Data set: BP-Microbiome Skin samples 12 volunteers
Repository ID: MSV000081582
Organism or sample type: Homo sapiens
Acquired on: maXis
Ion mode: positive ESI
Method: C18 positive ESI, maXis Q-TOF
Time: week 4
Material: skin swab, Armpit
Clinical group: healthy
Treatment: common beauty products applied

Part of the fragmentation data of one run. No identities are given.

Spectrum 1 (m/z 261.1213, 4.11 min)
mz 133.966 abund 999
mz 144.004 abund 523
mz 151.073 abund 634
mz 152.933 abund 761
mz 199.176 abund 920
mz 202.039 abund 777
mz 214.110 abund 761
mz 227.166 abund 650
mz 242.994 abund 761
mz 258.841 abund 270

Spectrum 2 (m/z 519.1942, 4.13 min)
mz 120.085 abund 186
mz 165.091 abund 236
mz 189.040 abund 154
mz 316.935 abund 154
mz 322.923 abund 162
mz 392.205 abund 173
mz 399.196 abund 213
mz 469.179 abund 144
mz 510.531 abund 141
mz 519.197 abund 999

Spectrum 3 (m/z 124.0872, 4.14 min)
mz 82.024 abund 265
mz 84.961 abund 217
mz 107.059 abund 261
mz 122.020 abund 213
mz 124.085 abund 999

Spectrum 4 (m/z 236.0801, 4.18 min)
mz 124.044 abund 243
mz 145.019 abund 180
mz 146.017 abund 183
mz 155.071 abund 517
mz 173.081 abund 261
mz 185.012 abund 192
mz 211.064 abund 120
mz 215.097 abund 176
mz 236.079 abund 999

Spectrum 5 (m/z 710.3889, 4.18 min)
mz 161.055 abund 92
mz 180.088 abund 150
mz 202.076 abund 91
mz 217.114 abund 91
mz 233.132 abund 233
mz 256.145 abund 78
mz 278.190 abund 999
mz 279.193 abund 469
mz 534.164 abund 105
mz 595.109 abund 90

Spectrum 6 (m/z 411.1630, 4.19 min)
mz 147.115 abund 304
mz 256.216 abund 418
mz 269.104 abund 331
mz 274.225 abund 322
mz 293.136 abund 277
mz 301.151 abund 254
mz 352.282 abund 272
mz 353.173 abund 245
mz 371.119 abund 236
mz 411.163 abund 999

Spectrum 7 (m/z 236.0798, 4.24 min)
mz 163.031 abund 318
mz 173.078 abund 427
mz 176.075 abund 763
mz 176.981 abund 590
mz 181.037 abund 418
mz 185.006 abund 363
mz 196.063 abund 372
mz 214.061 abund 618
mz 218.040 abund 500
mz 236.082 abund 999

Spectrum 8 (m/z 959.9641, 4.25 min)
mz 279.096 abund 969
mz 382.051 abund 984
mz 403.401 abund 834
mz 412.071 abund 834
mz 592.991 abund 775
mz 822.018 abund 999
mz 857.228 abund 834
mz 859.115 abund 984
mz 897.262 abund 894
mz 951.475 abund 834

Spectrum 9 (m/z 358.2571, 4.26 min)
mz 86.031 abund 400
mz 95.083 abund 358
mz 129.067 abund 393
mz 155.142 abund 386
mz 261.180 abund 372
mz 297.050 abund 386
mz 307.181 abund 386
mz 321.239 abund 358
mz 351.696 abund 427
mz 358.262 abund 999

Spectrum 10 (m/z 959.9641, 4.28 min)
mz 137.076 abund 303
mz 167.087 abund 267
mz 235.087 abund 318
mz 313.114 abund 419
mz 329.146 abund 278
mz 361.815 abund 282
mz 363.147 abund 298
mz 625.038 abund 272
mz 803.256 abund 298
mz 959.964 abund 999

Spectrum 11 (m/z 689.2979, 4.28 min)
mz 197.008 abund 205
mz 313.945 abund 168
mz 329.139 abund 219
mz 357.186 abund 198
mz 490.175 abund 205
mz 513.261 abund 209
mz 520.415 abund 172
mz 628.696 abund 185
mz 672.220 abund 195
mz 689.293 abund 999

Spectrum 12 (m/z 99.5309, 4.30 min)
mz 88.008 abund 999

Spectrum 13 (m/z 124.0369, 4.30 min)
mz 107.063 abund 242
mz 111.893 abund 439
mz 124.036 abund 999

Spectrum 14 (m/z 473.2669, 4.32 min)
mz 130.090 abund 296
mz 159.118 abund 258
mz 171.122 abund 271
mz 175.153 abund 258
mz 177.095 abund 309
mz 229.196 abund 262
mz 275.204 abund 262
mz 277.220 abund 318
mz 322.890 abund 254
mz 473.268 abund 999

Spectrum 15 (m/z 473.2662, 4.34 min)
mz 144.009 abund 302
mz 187.067 abund 204
mz 245.147 abund 232
mz 277.215 abund 299
mz 295.225 abund 235
mz 312.899 abund 200
mz 360.146 abund 245
mz 398.922 abund 200
mz 456.225 abund 213
mz 473.270 abund 999

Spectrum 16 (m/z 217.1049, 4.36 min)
mz 85.023 abund 251
mz 133.924 abund 166
mz 140.034 abund 357
mz 146.075 abund 230
mz 154.098 abund 332
mz 155.067 abund 208
mz 158.157 abund 204
mz 163.146 abund 200
mz 201.142 abund 251
mz 217.104 abund 999

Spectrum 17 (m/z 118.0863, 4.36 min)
mz 101.058 abund 116
mz 118.086 abund 999

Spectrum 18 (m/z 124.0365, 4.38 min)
mz 83.062 abund 526
mz 124.036 abund 999

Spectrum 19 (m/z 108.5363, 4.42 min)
mz 98.513 abund 999
mz 100.148 abund 98

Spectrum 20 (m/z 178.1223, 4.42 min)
mz 91.053 abund 231
mz 119.050 abund 286
mz 147.083 abund 261
mz 159.008 abund 191
mz 159.990 abund 216
mz 178.121 abund 999

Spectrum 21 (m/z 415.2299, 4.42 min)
mz 97.098 abund 412
mz 123.077 abund 555
mz 125.098 abund 500
mz 135.117 abund 999
mz 153.091 abund 468
mz 191.066 abund 523
mz 254.024 abund 460
mz 296.895 abund 436
mz 375.139 abund 547
mz 413.121 abund 484

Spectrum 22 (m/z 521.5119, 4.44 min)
mz 149.132 abund 469
mz 151.117 abund 522
mz 205.083 abund 522
mz 227.037 abund 453
mz 426.196 abund 592
mz 426.812 abund 476
mz 486.272 abund 423
mz 498.982 abund 553
mz 519.293 abund 592
mz 519.324 abund 999

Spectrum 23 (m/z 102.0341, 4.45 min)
mz 79.017 abund 999
mz 84.959 abund 507
mz 88.026 abund 617
mz 92.042 abund 448

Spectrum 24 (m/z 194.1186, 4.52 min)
mz 75.875 abund 354
mz 95.084 abund 520
mz 97.992 abund 354
mz 110.934 abund 354
mz 133.084 abund 305
mz 135.040 abund 375
mz 142.968 abund 305
mz 168.073 abund 402
mz 179.143 abund 326
mz 194.119 abund 999

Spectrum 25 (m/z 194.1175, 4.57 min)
mz 110.102 abund 734
mz 114.916 abund 999
mz 121.085 abund 734
mz 135.100 abund 771
mz 136.070 abund 658
mz 152.946 abund 797
mz 155.043 abund 860
mz 169.998 abund 670
mz 172.976 abund 923
mz 194.115 abund 632

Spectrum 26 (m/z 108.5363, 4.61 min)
mz 87.003 abund 401
mz 97.514 abund 532
mz 98.511 abund 999
mz 98.609 abund 164

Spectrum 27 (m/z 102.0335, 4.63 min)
mz 79.017 abund 728
mz 82.028 abund 471
mz 84.963 abund 542
mz 88.021 abund 999
mz 90.041 abund 535

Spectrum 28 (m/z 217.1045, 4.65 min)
mz 129.132 abund 242
mz 159.008 abund 147
mz 172.104 abund 246
mz 176.976 abund 151
mz 188.131 abund 123
mz 200.162 abund 71
mz 215.089 abund 103
mz 217.104 abund 999

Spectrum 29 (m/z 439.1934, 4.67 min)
mz 122.097 abund 81
mz 160.040 abund 82
mz 160.954 abund 67
mz 191.143 abund 70
mz 243.137 abund 72
mz 270.924 abund 79
mz 281.139 abund 81
mz 379.199 abund 70
mz 391.795 abund 85
mz 439.194 abund 999

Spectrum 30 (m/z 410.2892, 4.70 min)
mz 99.085 abund 254
mz 119.089 abund 236
mz 137.134 abund 243
mz 151.110 abund 236
mz 217.196 abund 192
mz 229.193 abund 251
mz 237.167 abund 203
mz 267.171 abund 217
mz 385.732 abund 210
mz 410.288 abund 999

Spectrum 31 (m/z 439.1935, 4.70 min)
mz 132.104 abund 111
mz 140.078 abund 140
mz 144.107 abund 120
mz 173.136 abund 93
mz 205.086 abund 95
mz 330.154 abund 95
mz 335.121 abund 95
mz 403.206 abund 98
mz 405.192 abund 101
mz 439.195 abund 999

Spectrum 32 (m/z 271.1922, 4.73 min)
mz 97.065 abund 381
mz 109.099 abund 572
mz 113.056 abund 563
mz 197.080 abund 200
mz 219.093 abund 500
mz 219.181 abund 363
mz 232.112 abund 636
mz 240.229 abund 381
mz 252.196 abund 336
mz 253.182 abund 999

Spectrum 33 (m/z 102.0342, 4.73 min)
mz 79.018 abund 999
mz 88.022 abund 810
mz 97.027 abund 477

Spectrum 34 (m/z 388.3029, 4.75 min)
mz 135.026 abund 217
mz 135.116 abund 225
mz 145.051 abund 269
mz 155.070 abund 257
mz 178.053 abund 221
mz 189.166 abund 237
mz 267.161 abund 233
mz 297.077 abund 233
mz 366.960 abund 284
mz 386.290 abund 999

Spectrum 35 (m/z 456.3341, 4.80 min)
mz 95.047 abund 242
mz 180.078 abund 237
mz 185.128 abund 264
mz 253.204 abund 246
mz 291.067 abund 269
mz 297.927 abund 300
mz 427.001 abund 237
mz 434.191 abund 233
mz 439.317 abund 237
mz 456.329 abund 999

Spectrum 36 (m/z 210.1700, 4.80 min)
mz 129.065 abund 890
mz 138.163 abund 515
mz 148.109 abund 796
mz 152.064 abund 999
mz 153.081 abund 828
mz 166.138 abund 656
mz 167.120 abund 874
mz 193.118 abund 297
mz 195.126 abund 687
mz 200.134 abund 859

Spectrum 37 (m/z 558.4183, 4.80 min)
mz 117.094 abund 370
mz 146.096 abund 386
mz 175.131 abund 420
mz 201.125 abund 375
mz 233.173 abund 519
mz 291.213 abund 828
mz 454.873 abund 364
mz 497.167 abund 409
mz 541.390 abund 690
mz 558.419 abund 999

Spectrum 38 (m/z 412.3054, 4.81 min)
mz 99.081 abund 102
mz 119.086 abund 56
mz 127.111 abund 65
mz 134.069 abund 57
mz 135.114 abund 106
mz 137.097 abund 95
mz 173.138 abund 57
mz 238.095 abund 55
mz 251.202 abund 76
mz 412.307 abund 999

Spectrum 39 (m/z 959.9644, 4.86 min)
mz 179.081 abund 416
mz 225.053 abund 759
mz 268.159 abund 503
mz 321.210 abund 583
mz 652.239 abund 424
mz 737.087 abund 431
mz 740.253 abund 392
mz 842.584 abund 392
mz 958.030 abund 503
mz 959.970 abund 999

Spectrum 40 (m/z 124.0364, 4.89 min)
mz 123.051 abund 115
mz 123.971 abund 161
mz 124.039 abund 500
mz 124.060 abund 299
mz 124.087 abund 999

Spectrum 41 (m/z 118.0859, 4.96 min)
mz 91.045 abund 245
mz 118.086 abund 999

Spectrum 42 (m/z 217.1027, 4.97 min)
mz 117.998 abund 212
mz 131.999 abund 142
mz 135.926 abund 94
mz 159.826 abund 52
mz 181.128 abund 257
mz 188.120 abund 198
mz 205.162 abund 139
mz 211.980 abund 87
mz 217.106 abund 999

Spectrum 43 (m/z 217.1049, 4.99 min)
mz 99.051 abund 138
mz 105.065 abund 199
mz 134.925 abund 285
mz 173.115 abund 173
mz 181.090 abund 352
mz 183.097 abund 224
mz 192.991 abund 250
mz 193.989 abund 189
mz 209.090 abund 138
mz 217.104 abund 999

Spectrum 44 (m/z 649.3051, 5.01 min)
mz 108.051 abund 320
mz 122.938 abund 284
mz 155.072 abund 335
mz 217.105 abund 279
mz 296.084 abund 274
mz 491.347 abund 294
mz 579.190 abund 304
mz 585.022 abund 309
mz 594.149 abund 269
mz 649.313 abund 999

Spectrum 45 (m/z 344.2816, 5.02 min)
mz 151.169 abund 484
mz 190.045 abund 504
mz 226.875 abund 575
mz 240.229 abund 999
mz 283.102 abund 565
mz 285.109 abund 575
mz 291.071 abund 585
mz 311.224 abund 555
mz 327.202 abund 434
mz 328.267 abund 454

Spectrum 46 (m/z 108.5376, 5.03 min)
mz 87.006 abund 389
mz 97.514 abund 506
mz 97.655 abund 242
mz 98.512 abund 999
mz 100.152 abund 264

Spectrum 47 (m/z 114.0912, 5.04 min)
mz 91.998 abund 335
mz 114.093 abund 999

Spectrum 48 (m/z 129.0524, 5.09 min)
mz 82.064 abund 999
mz 84.046 abund 480

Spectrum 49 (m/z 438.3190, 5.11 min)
mz 82.073 abund 119
mz 177.124 abund 95
mz 183.073 abund 165
mz 235.178 abund 141
mz 313.051 abund 108
mz 377.843 abund 132
mz 401.202 abund 137
mz 415.987 abund 111
mz 436.303 abund 238
mz 438.317 abund 999

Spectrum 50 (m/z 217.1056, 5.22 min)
mz 134.902 abund 361
mz 136.883 abund 255
mz 174.979 abund 446
mz 191.134 abund 453
mz 217.107 abund 999

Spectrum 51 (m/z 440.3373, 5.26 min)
mz 99.078 abund 79
mz 129.110 abund 51
mz 144.104 abund 54
mz 147.121 abund 81
mz 163.146 abund 51
mz 165.127 abund 52
mz 194.081 abund 50
mz 251.253 abund 56
mz 279.225 abund 57
mz 440.336 abund 999

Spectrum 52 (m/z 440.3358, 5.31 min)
mz 79.054 abund 55
mz 85.025 abund 54
mz 144.098 abund 71
mz 147.115 abund 54
mz 162.132 abund 50
mz 183.137 abund 54
mz 243.211 abund 60
mz 424.225 abund 57
mz 438.194 abund 247
mz 440.337 abund 999

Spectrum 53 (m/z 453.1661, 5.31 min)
mz 115.073 abund 212
mz 177.087 abund 176
mz 256.842 abund 187
mz 265.199 abund 176
mz 280.895 abund 237
mz 285.095 abund 230
mz 323.155 abund 201
mz 339.267 abund 198
mz 428.177 abund 194
mz 453.165 abund 999

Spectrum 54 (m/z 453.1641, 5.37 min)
mz 117.091 abund 319
mz 125.027 abund 367
mz 151.112 abund 313
mz 275.168 abund 319
mz 337.081 abund 308
mz 346.341 abund 297
mz 363.033 abund 302
mz 366.918 abund 308
mz 393.310 abund 427
mz 453.166 abund 999

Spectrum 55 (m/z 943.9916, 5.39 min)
mz 193.055 abund 265
mz 215.182 abund 270
mz 270.191 abund 255
mz 349.192 abund 255
mz 575.083 abund 305
mz 609.363 abund 280
mz 628.841 abund 265
mz 649.247 abund 285
mz 910.986 abund 295
mz 943.987 abund 999

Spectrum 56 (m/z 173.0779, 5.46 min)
mz 101.059 abund 311
mz 102.055 abund 292
mz 147.037 abund 402
mz 149.942 abund 246
mz 154.123 abund 428
mz 155.104 abund 422
mz 173.080 abund 999

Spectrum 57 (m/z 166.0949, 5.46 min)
mz 82.965 abund 92
mz 84.960 abund 611
mz 109.064 abund 574
mz 120.079 abund 999
mz 124.051 abund 481
mz 125.987 abund 472
mz 143.999 abund 342
mz 166.097 abund 879

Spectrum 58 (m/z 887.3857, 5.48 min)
mz 168.078 abund 88
mz 208.901 abund 79
mz 473.217 abund 81
mz 528.066 abund 91
mz 643.375 abund 88
mz 697.134 abund 77
mz 742.488 abund 76
mz 779.129 abund 79
mz 884.453 abund 76
mz 887.389 abund 999

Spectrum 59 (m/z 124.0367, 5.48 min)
mz 123.055 abund 236
mz 123.099 abund 254
mz 124.042 abund 236
mz 124.085 abund 999

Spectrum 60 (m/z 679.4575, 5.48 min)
mz 188.044 abund 313
mz 256.922 abund 227
mz 277.070 abund 292
mz 292.218 abund 219
mz 334.957 abund 300
mz 449.227 abund 264
mz 467.711 abund 211
mz 491.312 abund 240
mz 513.018 abund 231
mz 679.463 abund 999

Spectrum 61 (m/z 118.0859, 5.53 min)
mz 95.101 abund 105
mz 118.086 abund 999

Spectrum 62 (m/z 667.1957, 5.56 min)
mz 174.057 abund 170
mz 216.063 abund 173
mz 338.100 abund 151
mz 353.078 abund 999
mz 353.122 abund 151
mz 354.084 abund 250
mz 354.095 abund 160
mz 455.128 abund 166
mz 498.995 abund 216
mz 521.277 abund 170

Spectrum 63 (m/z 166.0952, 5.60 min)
mz 82.028 abund 294
mz 102.969 abund 306
mz 120.083 abund 294
mz 121.060 abund 352
mz 124.087 abund 999
mz 125.083 abund 393
mz 125.112 abund 318
mz 125.987 abund 358
mz 143.995 abund 341
mz 149.062 abund 352

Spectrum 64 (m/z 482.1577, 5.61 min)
mz 161.128 abund 270
mz 183.099 abund 289
mz 217.140 abund 260
mz 323.144 abund 279
mz 337.105 abund 999
mz 338.111 abund 365
mz 371.238 abund 289
mz 435.128 abund 369
mz 442.197 abund 265
mz 462.127 abund 284

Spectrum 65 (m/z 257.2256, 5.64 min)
mz 80.947 abund 414
mz 103.078 abund 331
mz 123.081 abund 337
mz 124.089 abund 331
mz 135.114 abund 355
mz 177.161 abund 396
mz 190.890 abund 420
mz 205.128 abund 372
mz 239.144 abund 485
mz 257.222 abund 999

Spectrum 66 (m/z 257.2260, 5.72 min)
mz 105.067 abund 282
mz 119.087 abund 261
mz 120.091 abund 353
mz 121.100 abund 338
mz 158.117 abund 287
mz 203.171 abund 318
mz 213.163 abund 271
mz 239.153 abund 666
mz 241.145 abund 353
mz 257.226 abund 999

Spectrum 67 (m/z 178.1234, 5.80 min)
mz 97.992 abund 166
mz 118.085 abund 212
mz 119.052 abund 64
mz 120.063 abund 205
mz 121.069 abund 169
mz 133.026 abund 152
mz 149.081 abund 194
mz 153.978 abund 187
mz 158.960 abund 169
mz 178.126 abund 999

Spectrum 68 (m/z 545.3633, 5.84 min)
mz 109.097 abund 495
mz 149.130 abund 530
mz 230.963 abund 495
mz 293.978 abund 486
mz 395.289 abund 575
mz 400.969 abund 557
mz 443.490 abund 725
mz 498.492 abund 999
mz 507.512 abund 477
mz 545.358 abund 707

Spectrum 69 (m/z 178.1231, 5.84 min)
mz 119.047 abund 434
mz 121.074 abund 52
mz 138.909 abund 52
mz 161.078 abund 250
mz 178.120 abund 999

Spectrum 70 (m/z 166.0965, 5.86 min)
mz 84.957 abund 460
mz 107.923 abund 440
mz 120.082 abund 355
mz 124.084 abund 716
mz 125.087 abund 335
mz 141.000 abund 375
mz 148.085 abund 414
mz 149.081 abund 427
mz 151.010 abund 401
mz 166.095 abund 999

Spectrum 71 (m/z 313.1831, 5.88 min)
mz 100.083 abund 927
mz 131.082 abund 652
mz 149.059 abund 767
mz 194.926 abund 767
mz 199.047 abund 782
mz 223.074 abund 883
mz 277.206 abund 927
mz 288.266 abund 999
mz 295.226 abund 637
mz 311.217 abund 797

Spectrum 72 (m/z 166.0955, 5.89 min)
mz 82.024 abund 381
mz 103.054 abund 289
mz 106.039 abund 271
mz 109.066 abund 364
mz 120.977 abund 370
mz 121.080 abund 289
mz 124.088 abund 629
mz 125.089 abund 347
mz 162.008 abund 421
mz 166.098 abund 999

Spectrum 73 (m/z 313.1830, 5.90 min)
mz 91.056 abund 541
mz 113.099 abund 549
mz 149.062 abund 524
mz 211.205 abund 558
mz 253.037 abund 541
mz 253.100 abund 500
mz 278.288 abund 633
mz 294.260 abund 475
mz 296.294 abund 816
mz 313.183 abund 999

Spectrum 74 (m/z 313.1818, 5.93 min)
mz 91.053 abund 514
mz 149.052 abund 495
mz 151.010 abund 514
mz 185.020 abund 447
mz 187.110 abund 733
mz 209.122 abund 742
mz 229.148 abund 561
mz 252.089 abund 476
mz 296.293 abund 999
mz 313.182 abund 913

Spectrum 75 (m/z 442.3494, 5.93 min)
mz 111.118 abund 232
mz 124.120 abund 247
mz 133.109 abund 224
mz 136.070 abund 239
mz 179.044 abund 270
mz 180.991 abund 213
mz 335.149 abund 201
mz 340.942 abund 220
mz 423.333 abund 235
mz 442.354 abund 999

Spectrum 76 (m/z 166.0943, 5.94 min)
mz 82.026 abund 432
mz 87.042 abund 559
mz 95.855 abund 380
mz 97.988 abund 581
mz 124.087 abund 515
mz 124.102 abund 999
mz 125.986 abund 544
mz 126.087 abund 418
mz 131.048 abund 410
mz 149.091 abund 559

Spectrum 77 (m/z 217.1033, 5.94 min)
mz 91.053 abund 398
mz 95.051 abund 398
mz 149.084 abund 544
mz 169.980 abund 227
mz 171.156 abund 414
mz 193.110 abund 455
mz 195.001 abund 528
mz 206.123 abund 495
mz 217.106 abund 999

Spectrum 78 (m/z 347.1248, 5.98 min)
mz 125.031 abund 223
mz 156.146 abund 215
mz 210.060 abund 253
mz 255.042 abund 194
mz 278.893 abund 194
mz 310.307 abund 219
mz 313.205 abund 190
mz 328.314 abund 215
mz 345.206 abund 270
mz 347.122 abund 999

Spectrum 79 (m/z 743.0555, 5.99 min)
mz 115.108 abund 999
mz 117.092 abund 461
mz 125.031 abund 384
mz 173.154 abund 379
mz 241.191 abund 340
mz 251.118 abund 340
mz 291.214 abund 434
mz 437.232 abund 357
mz 540.448 abund 329
mz 558.297 abund 335

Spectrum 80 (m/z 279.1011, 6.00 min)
mz 105.067 abund 443
mz 117.091 abund 582
mz 151.051 abund 513
mz 159.011 abund 452
mz 165.074 abund 625
mz 177.163 abund 591
mz 195.077 abund 886
mz 207.114 abund 521
mz 219.051 abund 547
mz 251.062 abund 999

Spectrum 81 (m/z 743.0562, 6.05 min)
mz 117.089 abund 999
mz 159.136 abund 526
mz 173.152 abund 955
mz 233.172 abund 614
mz 234.175 abund 543
mz 269.721 abund 692
mz 272.198 abund 622
mz 467.320 abund 561
mz 504.338 abund 535
mz 621.029 abund 526

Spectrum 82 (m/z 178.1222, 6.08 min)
mz 91.056 abund 95
mz 119.051 abund 260
mz 136.079 abund 198
mz 155.895 abund 102
mz 178.120 abund 999

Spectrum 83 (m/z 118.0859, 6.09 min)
mz 105.958 abund 108
mz 112.982 abund 157
mz 118.087 abund 999

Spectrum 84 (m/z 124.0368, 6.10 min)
mz 91.028 abund 439
mz 106.060 abund 396
mz 124.037 abund 999

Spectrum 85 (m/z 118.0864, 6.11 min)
mz 103.058 abund 116
mz 118.086 abund 999

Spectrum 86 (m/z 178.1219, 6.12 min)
mz 117.936 abund 179
mz 119.044 abund 329
mz 120.052 abund 357
mz 135.926 abund 368
mz 178.124 abund 999

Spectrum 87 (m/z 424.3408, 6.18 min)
mz 99.985 abund 516
mz 181.114 abund 580
mz 203.123 abund 483
mz 253.214 abund 500
mz 312.994 abund 443
mz 322.310 abund 572
mz 331.122 abund 411
mz 383.401 abund 508
mz 419.179 abund 500
mz 424.346 abund 999

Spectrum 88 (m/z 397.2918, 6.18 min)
mz 80.949 abund 65
mz 107.049 abund 75
mz 172.070 abund 60
mz 242.285 abund 70
mz 250.155 abund 77
mz 280.050 abund 70
mz 296.331 abund 67
mz 369.073 abund 60
mz 379.189 abund 61
mz 397.292 abund 999

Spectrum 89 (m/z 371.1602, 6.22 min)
mz 121.067 abund 307
mz 254.988 abund 301
mz 255.125 abund 407
mz 268.262 abund 363
mz 310.194 abund 285
mz 326.275 abund 352
mz 328.206 abund 508
mz 330.258 abund 380
mz 369.165 abund 285
mz 371.164 abund 999

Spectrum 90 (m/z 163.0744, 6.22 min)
mz 91.049 abund 250
mz 105.033 abund 209
mz 118.048 abund 262
mz 122.018 abund 254
mz 143.997 abund 102
mz 147.119 abund 225
mz 163.078 abund 999

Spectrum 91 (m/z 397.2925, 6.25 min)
mz 100.111 abund 423
mz 171.158 abund 410
mz 184.077 abund 340
mz 237.142 abund 340
mz 297.204 abund 327
mz 301.061 abund 340
mz 337.198 abund 448
mz 360.217 abund 327
mz 395.250 abund 391
mz 397.292 abund 999

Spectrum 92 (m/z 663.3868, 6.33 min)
mz 133.081 abund 112
mz 174.008 abund 117
mz 291.230 abund 104
mz 363.280 abund 108
mz 365.136 abund 999
mz 366.139 abund 211
mz 367.136 abund 167
mz 476.375 abund 103
mz 601.035 abund 128
mz 663.384 abund 146

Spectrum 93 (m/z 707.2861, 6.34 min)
mz 171.096 abund 193
mz 203.055 abund 190
mz 355.209 abund 236
mz 365.135 abund 999
mz 365.196 abund 292
mz 366.136 abund 707
mz 406.261 abund 232
mz 420.169 abund 193
mz 667.014 abund 218
mz 673.308 abund 200

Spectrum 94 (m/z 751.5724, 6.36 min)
mz 116.116 abund 620
mz 173.154 abund 586
mz 177.129 abund 462
mz 231.201 abund 999
mz 269.719 abund 523
mz 281.202 abund 420
mz 345.202 abund 475
mz 388.297 abund 469
mz 463.362 abund 475
mz 713.282 abund 448

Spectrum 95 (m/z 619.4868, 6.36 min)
mz 105.065 abund 174
mz 135.116 abund 166
mz 177.116 abund 185
mz 232.130 abund 160
mz 287.150 abund 182
mz 321.239 abund 999
mz 322.237 abund 281
mz 377.198 abund 166
mz 457.365 abund 160
mz 580.055 abund 174

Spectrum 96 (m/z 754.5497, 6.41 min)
mz 117.093 abund 615
mz 173.152 abund 731
mz 174.155 abund 463
mz 214.148 abund 536
mz 231.196 abund 760
mz 743.063 abund 999
mz 751.563 abund 514
mz 751.620 abund 521
mz 752.082 abund 565
mz 754.551 abund 586

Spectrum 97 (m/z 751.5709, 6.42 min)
mz 107.051 abund 516
mz 115.113 abund 999
mz 119.111 abund 549
mz 133.113 abund 549
mz 214.161 abund 599
mz 231.186 abund 524
mz 235.163 abund 558
mz 311.228 abund 583
mz 743.068 abund 716
mz 751.568 abund 882

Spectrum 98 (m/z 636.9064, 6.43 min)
mz 89.072 abund 310
mz 117.097 abund 366
mz 157.126 abund 284
mz 177.110 abund 538
mz 196.102 abund 314
mz 273.695 abund 293
mz 451.357 abund 263
mz 563.349 abund 314
mz 613.078 abund 280
mz 636.906 abund 999

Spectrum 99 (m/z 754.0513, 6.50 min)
mz 115.114 abund 403
mz 173.154 abund 561
mz 214.157 abund 430
mz 269.721 abund 482
mz 270.217 abund 329
mz 309.260 abund 311
mz 617.472 abund 337
mz 751.575 abund 999
mz 752.067 abund 626
mz 754.051 abund 561

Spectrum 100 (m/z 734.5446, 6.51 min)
mz 101.097 abund 426
mz 115.075 abund 535
mz 117.090 abund 382
mz 133.086 abund 433
mz 166.125 abund 439
mz 175.143 abund 388
mz 184.073 abund 388
mz 231.195 abund 592
mz 233.171 abund 999
mz 274.229 abund 484

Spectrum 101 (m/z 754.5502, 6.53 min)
mz 115.116 abund 382
mz 173.151 abund 999
mz 174.152 abund 514
mz 231.194 abund 715
mz 272.192 abund 602
mz 720.361 abund 382
mz 751.573 abund 700
mz 752.074 abund 925
mz 752.576 abund 788
mz 754.549 abund 563

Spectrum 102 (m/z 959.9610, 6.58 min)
mz 323.255 abund 406
mz 343.222 abund 400
mz 377.202 abund 368
mz 468.249 abund 312
mz 545.112 abund 400
mz 547.375 abund 319
mz 573.134 abund 350
mz 661.469 abund 999
mz 662.469 abund 631
mz 879.381 abund 337

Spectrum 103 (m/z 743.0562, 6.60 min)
mz 81.031 abund 333
mz 115.112 abund 407
mz 117.090 abund 999
mz 163.870 abund 304
mz 173.151 abund 740
mz 231.194 abund 830
mz 269.716 abund 436
mz 270.704 abund 308
mz 299.236 abund 522
mz 385.184 abund 403

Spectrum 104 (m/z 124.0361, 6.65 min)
mz 91.032 abund 390
mz 124.036 abund 999

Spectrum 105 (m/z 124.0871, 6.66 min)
mz 122.900 abund 89
mz 123.083 abund 89
mz 124.037 abund 208
mz 124.053 abund 95
mz 124.087 abund 999
mz 124.109 abund 70

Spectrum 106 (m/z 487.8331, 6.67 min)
mz 133.084 abund 999
mz 133.098 abund 702
mz 166.089 abund 648
mz 188.105 abund 684
mz 213.222 abund 675
mz 228.138 abund 621
mz 393.248 abund 684
mz 395.232 abund 729
mz 477.359 abund 666
mz 479.314 abund 621

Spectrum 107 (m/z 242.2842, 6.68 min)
mz 85.100 abund 147
mz 91.053 abund 140
mz 99.981 abund 135
mz 116.925 abund 113
mz 119.009 abund 115
mz 183.059 abund 177
mz 202.192 abund 211
mz 225.055 abund 101
mz 231.041 abund 101
mz 242.287 abund 999

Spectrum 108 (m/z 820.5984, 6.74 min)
mz 117.089 abund 197
mz 133.085 abund 554
mz 135.096 abund 197
mz 169.192 abund 197
mz 177.113 abund 256
mz 221.151 abund 236
mz 311.301 abund 203
mz 354.172 abund 203
mz 447.118 abund 213
mz 820.597 abund 999

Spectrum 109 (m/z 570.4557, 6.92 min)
mz 89.063 abund 225
mz 133.083 abund 178
mz 169.110 abund 202
mz 272.260 abund 154
mz 371.221 abund 240
mz 452.748 abund 169
mz 553.428 abund 282
mz 554.430 abund 243
mz 567.391 abund 178
mz 570.457 abund 999

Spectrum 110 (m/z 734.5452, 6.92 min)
mz 115.112 abund 512
mz 117.090 abund 999
mz 173.155 abund 445
mz 175.131 abund 483
mz 231.229 abund 386
mz 232.198 abund 432
mz 233.173 abund 462
mz 312.298 abund 663
mz 407.315 abund 302
mz 465.339 abund 277

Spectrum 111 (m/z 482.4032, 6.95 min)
mz 99.115 abund 253
mz 133.086 abund 460
mz 175.129 abund 312
mz 283.171 abund 346
mz 288.165 abund 282
mz 365.177 abund 261
mz 397.252 abund 253
mz 465.377 abund 999
mz 466.380 abund 434
mz 482.399 abund 573

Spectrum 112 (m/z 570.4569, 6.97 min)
mz 90.060 abund 263
mz 133.090 abund 339
mz 211.142 abund 263
mz 222.143 abund 281
mz 240.923 abund 308
mz 402.914 abund 294
mz 405.080 abund 245
mz 478.852 abund 263
mz 553.008 abund 326
mz 570.458 abund 999

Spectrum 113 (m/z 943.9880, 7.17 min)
mz 135.001 abund 398
mz 192.103 abund 594
mz 328.750 abund 398
mz 429.952 abund 384
mz 578.964 abund 335
mz 649.019 abund 363
mz 666.747 abund 384
mz 728.520 abund 342
mz 897.006 abund 363
mz 943.992 abund 999

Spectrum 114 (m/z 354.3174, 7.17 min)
mz 80.869 abund 278
mz 107.080 abund 273
mz 109.103 abund 278
mz 175.129 abund 269
mz 245.228 abund 264
mz 291.800 abund 311
mz 331.303 abund 999
mz 331.357 abund 349
mz 332.304 abund 429
mz 349.301 abund 292

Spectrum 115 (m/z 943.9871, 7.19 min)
mz 98.104 abund 191
mz 266.937 abund 184
mz 350.884 abund 202
mz 390.290 abund 184
mz 442.231 abund 205
mz 453.306 abund 216
mz 643.108 abund 216
mz 737.973 abund 216
mz 747.986 abund 276
mz 943.998 abund 999

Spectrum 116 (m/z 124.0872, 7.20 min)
mz 79.054 abund 123
mz 124.087 abund 999

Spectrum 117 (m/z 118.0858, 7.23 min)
mz 85.609 abund 362
mz 118.086 abund 999

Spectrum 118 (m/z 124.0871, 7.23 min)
mz 123.046 abund 90
mz 123.087 abund 175
mz 124.037 abund 259
mz 124.086 abund 999
